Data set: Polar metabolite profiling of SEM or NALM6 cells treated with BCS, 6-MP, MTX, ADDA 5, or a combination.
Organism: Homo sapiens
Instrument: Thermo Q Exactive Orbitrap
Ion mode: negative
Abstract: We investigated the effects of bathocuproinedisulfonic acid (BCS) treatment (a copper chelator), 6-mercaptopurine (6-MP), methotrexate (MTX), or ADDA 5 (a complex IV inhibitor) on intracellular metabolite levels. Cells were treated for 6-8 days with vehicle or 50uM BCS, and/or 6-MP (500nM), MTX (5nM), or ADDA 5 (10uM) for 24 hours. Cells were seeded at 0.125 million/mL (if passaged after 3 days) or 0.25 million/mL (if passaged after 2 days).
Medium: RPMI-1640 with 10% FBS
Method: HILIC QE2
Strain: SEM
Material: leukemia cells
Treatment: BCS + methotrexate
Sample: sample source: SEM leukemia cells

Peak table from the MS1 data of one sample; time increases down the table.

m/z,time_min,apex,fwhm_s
98.743,7.13,1.7e6,6
625.950,7.13,1.7e6,3
124.995,7.13,1.7e6,4
492.931,7.13,1.6e6,3
168.985,7.13,1.6e6,6
135.987,7.13,1.6e6,4
261.948,7.13,1.5e6,4
216.979,7.13,1.5e6,4
154.982,7.13,1.4e6,6
132.058,7.13,1.3e6,6
395.176,7.13,1.3e6,4
394.761,7.13,1.3e6,4
228.979,7.13,1.3e6,2
148.053,7.13,1.2e6,4
107.992,7.13,1.1e6,4
185.970,7.13,1.0e6,4
244.973,7.13,1.0e6,3
193.008,7.13,9.5e5,4
403.008,7.13,9.4e5,2
134.037,7.13,9.1e5,4
122.087,7.13,8.5e5,9
204.979,7.13,8.5e5,4
120.058,7.13,8.3e5,6
812.921,7.13,8.2e5,6
233.031,7.13,8.2e5,4
154.986,7.13,7.6e5,4
131.038,7.13,7.3e5,4
201.982,7.13,7.3e5,4
398.956,7.13,7.2e5,3
116.073,7.13,7.2e5,10
395.940,7.13,7.0e5,7
163.026,7.13,6.9e5,15
409.044,7.13,6.7e5,4
75.009,7.13,6.6e5,12
145.016,7.13,6.5e5,18
171.069,7.13,6.5e5,4
135.031,7.13,6.4e5,15
280.057,7.13,6.3e5,3
200.998,7.13,6.3e5,6
426.954,7.13,6.3e5,4
133.053,7.13,6.3e5,6
157.053,7.13,6.2e5,6
365.975,7.13,6.0e5,3
161.037,7.13,5.6e5,6
301.011,7.13,5.6e5,4
130.042,7.13,5.5e5,6
416.947,7.13,5.5e5,3
215.996,7.13,5.3e5,6
165.031,7.13,5.3e5,4
148.995,7.13,5.1e5,6
108.005,7.13,5.1e5,6
162.068,7.13,5.0e5,4
175.063,7.13,5.0e5,4
332.062,7.13,4.9e5,4
118.043,7.13,4.9e5,6
164.990,7.13,4.8e5,4
119.026,7.13,4.8e5,6
279.939,7.13,4.7e5,5
159.069,7.13,4.6e5,6
160.053,7.13,4.6e5,4
147.069,7.13,4.5e5,4
392.985,7.13,4.3e5,3
122.026,7.13,4.2e5,18
244.007,7.13,4.1e5,3
110.026,7.13,4.1e5,18
177.998,7.13,4.1e5,4
151.995,7.13,3.8e5,6
185.987,7.13,3.7e5,4
164.048,7.13,3.7e5,4
178.993,7.13,3.6e5,6
178.063,7.13,3.6e5,4
201.026,7.13,3.5e5,18
168.013,7.13,3.4e5,6
189.079,7.13,3.3e5,4
146.074,7.13,3.3e5,4
372.958,7.13,3.2e5,4
130.089,7.13,3.2e5,15
187.063,7.13,3.2e5,4
124.988,7.13,3.2e5,6
292.964,7.13,3.1e5,4
310.976,7.13,3.0e5,4
213.089,7.13,3.0e5,6
150.032,7.13,3.0e5,4
322.979,7.13,2.9e5,6
408.058,7.13,2.8e5,4
289.029,7.13,2.8e5,4
366.971,7.13,2.8e5,6
135.021,7.13,2.7e5,6
207.052,7.13,2.7e5,6
176.047,7.13,2.7e5,4
205.074,7.13,2.7e5,4
154.995,7.13,2.6e5,6
116.027,7.13,2.6e5,6
158.037,7.13,2.6e5,6
191.058,7.13,2.6e5,4
161.048,7.13,2.6e5,4
174.068,7.13,2.4e5,6
86.025,7.13,2.4e5,6
162.032,7.13,2.3e5,4
300.036,7.13,2.3e5,7
147.058,7.13,2.3e5,6
114.021,7.13,2.3e5,6
177.079,7.13,2.2e5,6
349.014,7.13,2.2e5,4
186.079,7.13,2.0e5,6
107.037,7.15,1.9e6,4
106.042,7.15,1.5e6,10
83.025,7.15,1.5e6,4
136.053,7.15,1.3e6,4
321.985,7.15,1.0e6,4
122.037,7.15,9.8e5,4
121.053,7.15,8.6e5,4
106.997,7.15,7.9e5,4
98.025,7.15,7.8e5,4
272.002,7.15,7.7e5,4
91.030,7.15,7.7e5,4
380.986,7.15,6.5e5,4
145.053,7.15,6.4e5,4
82.041,7.15,6.2e5,4
125.037,7.15,6.2e5,4
184.962,7.15,5.8e5,4
152.048,7.15,4.0e5,4
163.064,7.15,3.9e5,4
166.063,7.15,3.7e5,4
120.022,7.15,3.0e5,4
179.058,7.15,2.8e5,4
149.048,7.15,2.6e5,4
382.966,7.17,2.8e6,3
355.052,7.17,2.7e6,3
323.062,7.17,1.9e6,3
363.038,7.17,1.8e6,3
391.033,7.17,1.1e6,6
555.021,7.17,6.1e5,6
537.010,7.17,5.5e5,3
362.043,7.17,5.0e5,4
367.006,7.17,5.0e5,3
394.751,7.17,2.2e5,6
270.042,7.17,2.2e5,5
269.078,7.28,3.3e5,9
689.027,7.28,3.1e5,10
413.067,7.28,3.0e5,6
304.068,7.30,3.0e6,9
159.012,7.30,2.9e6,6
230.011,7.30,2.7e6,10
165.998,7.30,2.7e6,7
293.051,7.30,2.5e6,4
119.036,7.30,2.4e6,6
128.037,7.30,2.4e6,10
518.963,7.30,2.3e6,6
135.058,7.30,1.9e6,10
151.053,7.30,1.9e6,9
177.042,7.30,1.8e6,7
142.016,7.30,1.8e6,9
123.058,7.30,1.7e6,10
233.031,7.30,1.7e6,3
247.046,7.30,1.6e6,4
275.041,7.30,1.5e6,4
163.026,7.30,1.5e6,9
255.063,7.30,1.5e6,4
125.026,7.30,1.5e6,9
274.057,7.30,1.5e6,4
275.021,7.30,1.4e6,4
452.041,7.30,1.4e6,6
146.047,7.30,1.4e6,7
377.054,7.30,1.3e6,4
291.008,7.30,1.3e6,6
342.095,7.30,1.2e6,6
207.052,7.30,1.2e6,6
217.036,7.30,1.1e6,6
351.012,7.30,1.1e6,5
201.041,7.30,1.1e6,10
241.021,7.30,1.1e6,5
273.073,7.30,1.1e6,4
140.000,7.30,1.1e6,7
200.021,7.30,1.1e6,7
154.016,7.30,1.0e6,13
256.047,7.30,9.9e5,6
159.031,7.30,9.6e5,10
247.027,7.30,9.2e5,7
190.037,7.30,9.2e5,10
150.069,7.30,8.8e5,9
303.084,7.30,8.8e5,6
137.037,7.30,8.6e5,12
169.063,7.30,8.6e5,6
199.026,7.30,8.4e5,9
385.089,7.30,8.3e5,6
150.003,7.30,8.1e5,7
492.067,7.30,7.7e5,4
333.047,7.30,7.7e5,6
167.006,7.30,7.7e5,10
593.960,7.30,7.6e5,4
187.026,7.30,7.3e5,7
378.988,7.30,7.2e5,6
287.041,7.30,7.1e5,6
155.047,7.30,6.9e5,9
203.021,7.30,6.9e5,6
273.062,7.30,6.9e5,4
189.041,7.30,6.8e5,7
121.042,7.30,6.7e5,12
248.078,7.30,6.6e5,4
302.052,7.30,6.6e5,4
174.042,7.30,6.5e5,6
292.068,7.30,6.5e5,4
203.038,7.30,6.4e5,6
201.982,7.30,6.4e5,9
439.046,7.30,6.3e5,6
120.071,7.30,6.3e5,13
291.036,7.30,6.3e5,4
394.992,7.30,6.2e5,19
192.052,7.30,6.1e5,6
288.975,7.30,5.8e5,4
202.073,7.30,5.8e5,6
465.070,7.30,5.7e5,6
313.104,7.30,5.6e5,9
124.005,7.30,5.5e5,7
595.097,7.30,5.5e5,4
123.016,7.30,5.3e5,10
152.084,7.30,5.2e5,10
183.031,7.30,5.1e5,10
413.084,7.30,5.1e5,6
213.041,7.30,5.0e5,9
133.042,7.30,5.0e5,10
381.970,7.30,4.9e5,4
197.031,7.30,4.9e5,7
380.056,7.30,4.8e5,4
230.067,7.30,4.7e5,4
263.041,7.30,4.6e5,4
245.031,7.30,4.6e5,4
213.089,7.30,4.6e5,9
322.997,7.30,4.5e5,6
181.027,7.30,4.4e5,10
292.011,7.30,4.4e5,4
277.057,7.30,4.3e5,6
258.062,7.30,4.3e5,6
305.052,7.30,4.3e5,4
229.083,7.30,4.3e5,4
116.037,7.30,4.2e5,9
301.068,7.30,4.2e5,4
246.062,7.30,4.1e5,4
235.046,7.30,4.1e5,6
289.057,7.30,3.9e5,4
169.015,7.30,3.9e5,7
271.057,7.30,3.8e5,4
139.053,7.30,3.8e5,13
436.046,7.30,3.7e5,9
149.037,7.30,3.7e5,12
122.008,7.30,3.6e5,6
373.022,7.30,3.6e5,4
457.057,7.30,3.5e5,7
505.002,7.30,3.4e5,6
123.010,7.30,3.4e5,12
376.058,7.30,3.4e5,4
513.046,7.30,3.4e5,6
311.052,7.30,3.3e5,4
127.042,7.30,3.3e5,10
212.057,7.30,3.3e5,10
463.054,7.30,3.3e5,4
154.052,7.30,3.2e5,10
163.053,7.30,3.1e5,12
511.075,7.30,3.0e5,6
319.048,7.30,3.0e5,6
300.073,7.30,2.9e5,6
380.986,7.30,2.9e5,11
215.068,7.30,2.9e5,7
447.059,7.30,2.8e5,4
227.068,7.30,2.8e5,4
283.094,7.30,2.8e5,4
108.005,7.30,2.8e5,10
774.964,7.30,2.8e5,7
284.041,7.30,2.8e5,6
254.079,7.30,2.8e5,4
125.037,7.30,2.8e5,9
393.050,7.30,2.7e5,4
285.073,7.30,2.6e5,4
154.982,7.30,2.6e5,10
286.056,7.30,2.6e5,4
153.992,7.30,2.5e5,9
291.053,7.30,2.5e5,4
359.111,7.30,2.5e5,7
179.047,7.30,2.4e5,10
244.046,7.30,2.4e5,4
260.077,7.30,2.4e5,4
429.079,7.30,2.3e5,9
341.100,7.30,2.3e5,6
407.064,7.30,2.3e5,4
523.132,7.30,2.2e5,9
587.111,7.30,2.2e5,7
257.031,7.30,2.2e5,4
202.037,7.30,2.2e5,9
287.089,7.30,2.1e5,6
193.063,7.30,2.1e5,12
320.063,7.30,2.1e5,4
203.057,7.30,2.1e5,7
347.043,7.30,2.1e5,6
171.079,7.30,2.0e5,7
147.031,7.32,2.9e6,13
99.009,7.32,2.6e6,7
87.009,7.32,1.9e6,10
175.026,7.32,1.8e6,10
161.010,7.32,1.7e6,7
145.016,7.32,1.3e6,10
152.997,7.32,1.3e6,9
83.014,7.32,8.6e5,9
183.078,7.32,8.5e5,9
307.067,7.32,8.1e5,4
361.023,7.32,7.1e5,8
127.005,7.32,7.0e5,12
113.026,7.32,5.8e5,10
171.042,7.32,5.7e5,10
201.089,7.32,5.7e5,10
162.042,7.32,4.7e5,9
140.037,7.32,4.0e5,12
425.084,7.32,3.9e5,4
319.067,7.32,3.8e5,4
126.021,7.32,3.8e5,10
187.099,7.32,3.6e5,10
143.036,7.32,3.2e5,10
170.047,7.32,2.7e5,10
137.026,7.32,2.5e5,10
225.052,7.32,2.4e5,3
199.073,7.32,2.4e5,7
291.974,7.32,2.3e5,4
183.042,7.32,2.2e5,10
158.047,7.32,2.2e5,10
110.992,7.35,2.4e6,6
181.993,7.35,1.6e6,12
273.976,7.35,9.9e5,4
232.974,7.35,6.5e5,3
233.982,7.35,5.0e5,3
245.972,7.35,4.6e5,3
258.978,7.35,4.2e5,5
242.982,7.35,3.8e5,5
227.005,7.35,3.3e5,5
245.982,7.35,3.2e5,6
85.030,7.37,2.5e6,9
275.997,7.37,1.7e6,13
586.993,7.37,1.2e6,13
322.003,7.37,1.2e6,10
485.079,7.37,1.2e6,7
245.039,7.37,1.1e6,13
409.044,7.37,8.7e5,12
283.264,7.37,8.3e5,7
152.037,7.37,7.0e5,10
302.052,7.37,6.7e5,6
213.982,7.37,6.2e5,10
303.036,7.37,6.2e5,10
315.017,7.37,4.3e5,4
168.014,7.37,4.1e5,10
381.041,7.37,3.8e5,7
200.998,7.37,3.8e5,9
317.052,7.37,3.4e5,4
200.057,7.37,3.1e5,10
245.078,7.37,2.6e5,12
262.057,7.37,2.5e5,6
164.990,7.37,2.5e5,7
408.048,7.37,2.5e5,5
223.073,7.37,2.3e5,6
156.014,7.37,2.2e5,6
395.177,7.37,2.0e5,9
289.029,7.39,3.0e6,10
333.019,7.39,2.6e6,7
406.993,7.39,2.7e5,9
105.020,7.40,2.0e6,6
265.057,7.40,1.1e6,13
298.003,7.40,9.3e5,7
212.076,7.40,9.3e5,9
165.042,7.40,7.4e5,9
94.981,7.40,6.5e5,6
181.063,7.40,5.9e5,10
98.025,7.40,4.3e5,9
121.031,7.40,3.8e5,12
110.026,7.40,3.8e5,13
157.125,7.40,3.6e5,10
367.007,7.40,3.4e5,15
151.062,7.40,2.6e5,6
278.013,7.42,1.6e6,10
242.029,7.42,1.2e6,13
319.987,7.42,2.6e5,6
83.025,7.42,1.6e6,4
228.997,7.42,1.3e6,12
393.038,7.42,4.2e5,8
290.033,7.42,3.5e5,12
587.996,7.44,3.2e5,15
398.045,7.47,2.3e5,12
405.029,7.47,2.7e5,9
273.977,7.49,1.4e6,3
303.975,7.49,1.4e6,3
275.980,7.49,1.2e6,3
261.981,7.49,6.0e5,3
232.974,7.49,4.5e5,3
242.982,7.49,3.8e5,4
233.982,7.49,3.7e5,3
245.972,7.49,2.8e5,3
394.931,7.49,2.2e5,4
138.003,7.50,1.8e6,10
350.976,7.50,1.7e6,4
790.941,7.50,1.3e6,4
110.992,7.50,1.2e6,4
122.992,7.50,9.5e5,4
155.002,7.50,7.8e5,9
